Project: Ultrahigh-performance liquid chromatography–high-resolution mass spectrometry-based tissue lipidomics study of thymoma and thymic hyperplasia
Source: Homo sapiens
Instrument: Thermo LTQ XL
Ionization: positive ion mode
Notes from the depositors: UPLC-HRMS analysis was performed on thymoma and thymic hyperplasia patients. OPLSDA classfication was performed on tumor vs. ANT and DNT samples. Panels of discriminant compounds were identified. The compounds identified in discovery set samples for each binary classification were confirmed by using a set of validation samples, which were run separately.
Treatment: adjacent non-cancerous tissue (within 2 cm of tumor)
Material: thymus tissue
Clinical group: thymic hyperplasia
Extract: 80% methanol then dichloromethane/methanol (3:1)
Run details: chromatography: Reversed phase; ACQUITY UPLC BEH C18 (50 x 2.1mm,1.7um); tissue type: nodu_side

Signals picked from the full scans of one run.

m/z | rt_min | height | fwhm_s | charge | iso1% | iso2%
698.499 | 3.67 | 7.3e4 | 8 | 1 | 27 | 6
670.467 | 3.67 | 4.4e4 | 10 | 1 | 32 | 11
442.353 | 3.77 | 1.1e4 | 9 | 1 | 26 | -
702.505 | 3.77 | 9.3e3 | 14 | 1 | 50 | -
429.393 | 3.77 | 8.3e3 | 5 | - | - | -
384.337 | 3.78 | 8.8e3 | 13 | - | - | -
448.391 | 3.84 | 7.1e4 | 6 | 1 | 17 | -
492.441 | 3.84 | 3.8e4 | 9 | 1 | 22 | -
469.364 | 3.84 | 9.6e3 | 8 | 1 | 30 | -
447.383 | 3.86 | 1.9e4 | 8 | - | - | -
198.304 | 3.86 | 7.0e3 | 27 | - | - | -
556.529 | 3.89 | 1.1e4 | 9 | 1 | 27 | -
451.377 | 3.93 | 1.8e4 | 9 | - | - | -
429.416 | 3.93 | 1.3e4 | 6 | - | - | -
453.334 | 3.94 | 4.2e4 | 8 | 1 | 19 | -
504.440 | 3.94 | 2.8e4 | 8 | 1 | 27 | -
532.471 | 3.94 | 9.8e3 | 11 | 1 | 33 | -
198.299 | 3.94 | 8.3e3 | 29 | - | - | -
469.307 | 3.94 | 7.9e3 | 8 | - | - | -
788.542 | 4.05 | 6.7e3 | 7 | - | - | -
448.390 | 4.10 | 1.4e4 | 13 | 1 | 25 | -
332.331 | 4.12 | 1.2e4 | 188 | - | - | -
368.425 | 4.12 | 6.2e3 | 83 | - | - | -
368.352 | 4.14 | 1.7e4 | 7 | 1 | 17 | -
384.335 | 4.16 | 1.2e4 | 22 | - | - | -
382.404 | 4.17 | 2.3e4 | 7 | 1 | 20 | -
138.055 | 4.19 | 5.3e4 | 303 | - | - | -
452.384 | 4.23 | 8.3e3 | 101 | - | - | -
538.518 | 4.30 | 8.4e3 | 11 | - | - | -
338.334 | 4.30 | 6.6e3 | 13 | - | - | -
174.128 | 4.31 | 6.8e3 | 12 | - | - | -
457.436 | 4.33 | 3.6e4 | 66 | - | - | -
184.170 | 4.33 | 2.1e4 | 231 | - | - | -
804.552 | 4.33 | 1.7e4 | 26 | 1 | 45 | -
231.116 | 4.33 | 6.5e3 | 15 | - | - | -
485.466 | 4.33 | 6.4e3 | 88 | 1 | 38 | -
670.467 | 4.38 | 1.2e4 | 8 | 1 | 33 | -
429.418 | 4.38 | 9.8e3 | 34 | 1 | 28 | -
384.335 | 4.40 | 1.4e4 | 31 | 1 | 36 | -
429.392 | 4.40 | 1.0e4 | 27 | 1 | 30 | -
698.497 | 4.42 | 1.0e4 | 14 | 1 | 56 | -
102.129 | 4.42 | 9.2e3 | 4 | - | - | -
214.090 | 4.44 | 1.2e4 | 227 | - | - | -
458.439 | 4.49 | 7.0e3 | 95 | - | - | -
384.335 | 4.54 | 1.8e4 | 25 | - | - | -
429.393 | 4.54 | 1.4e4 | 42 | - | - | -
436.342 | 4.56 | 4.9e4 | 136 | - | - | -
854.567 | 4.56 | 8.7e3 | 11 | 1 | 49 | -
402.349 | 4.58 | 3.0e4 | 6 | 1 | 14 | -
876.559 | 4.58 | 1.1e4 | 12 | 1 | 50 | -
126.055 | 4.67 | 8.1e3 | 9 | - | - | -
384.363 | 4.68 | 7.0e3 | 7 | - | - | -
447.383 | 4.70 | 1.4e4 | 8 | 1 | 22 | -
678.506 | 4.72 | 2.4e4 | 9 | 1 | 27 | 9
114.091 | 4.74 | 1.4e4 | 32 | - | - | -
396.420 | 4.81 | 2.8e4 | 9 | 1 | 21 | -
701.585 | 4.81 | 1.2e4 | 9 | 1 | 50 | 45
701.532 | 4.81 | 1.1e4 | 8 | - | - | -
701.593 | 4.82 | 1.3e4 | 9 | 1 | 46 | 41
701.539 | 4.82 | 1.2e4 | 8 | - | - | -
198.301 | 4.82 | 8.3e3 | 34 | - | - | -
723.539 | 4.82 | 6.9e3 | 11 | 1 | 47 | -
429.417 | 4.84 | 1.8e4 | 15 | - | - | -
157.134 | 4.84 | 1.4e4 | 36 | - | - | -
702.584 | 4.84 | 8.7e3 | 5 | 1 | 62 | -
754.538 | 4.88 | 4.6e4 | 7 | - | - | -
788.542 | 4.88 | 9.0e3 | 9 | 1 | 41 | -
726.529 | 5.00 | 2.3e4 | 6 | 1 | 48 | -
200.166 | 5.00 | 6.7e3 | 7 | - | - | -
698.500 | 5.01 | 3.7e4 | 7 | 1 | 36 | 7
429.396 | 5.01 | 1.5e4 | 19 | - | - | -
1153.721 | 5.03 | 4.5e4 | 4 | 1 | 45 | 21
790.558 | 5.03 | 3.9e4 | 5 | 1 | 30 | -
369.352 | 5.03 | 2.9e4 | 4 | - | - | -
1058.681 | 5.03 | 1.4e4 | 6 | 1 | 83 | -
429.420 | 5.03 | 1.2e4 | 30 | - | - | -
457.399 | 5.05 | 7.1e3 | 72 | - | - | -
103.123 | 5.07 | 3.7e4 | 264 | - | - | -
358.368 | 5.07 | 2.6e4 | 200 | - | - | -
774.563 | 5.07 | 1.6e4 | 7 | 1 | 48 | -
742.536 | 5.07 | 8.3e3 | 8 | 1 | 42 | -
704.522 | 5.08 | 3.6e4 | 13 | 1 | 46 | -
755.540 | 5.08 | 1.5e4 | 12 | - | - | -
856.583 | 5.08 | 1.3e4 | 18 | - | - | -
675.676 | 5.10 | 4.0e4 | 12 | 1 | 38 | -
384.337 | 5.10 | 1.8e4 | 31 | 1 | 42 | -
540.498 | 5.10 | 1.7e4 | 15 | - | - | -
198.299 | 5.10 | 1.5e4 | 8 | - | - | -
356.352 | 5.10 | 1.3e4 | 27 | - | - | -
767.686 | 5.10 | 1.1e4 | 13 | 1 | 54 | -
594.484 | 5.10 | 9.5e3 | 15 | 1 | 43 | -
379.355 | 5.10 | 8.7e3 | 10 | - | - | -
755.553 | 5.10 | 7.6e3 | 6 | - | - | -
355.368 | 5.11 | 2.5e4 | 11 | 1 | 19 | -
382.332 | 5.11 | 2.4e4 | 64 | 1 | 22 | 93
727.574 | 5.11 | 1.6e4 | 16 | 1 | 48 | -
808.510 | 5.11 | 1.1e4 | 11 | - | - | -
356.316 | 5.11 | 9.0e3 | 42 | - | - | -
224.957 | 5.11 | 8.7e3 | 11 | - | - | -
771.521 | 5.11 | 7.5e3 | 11 | 1 | 75 | -
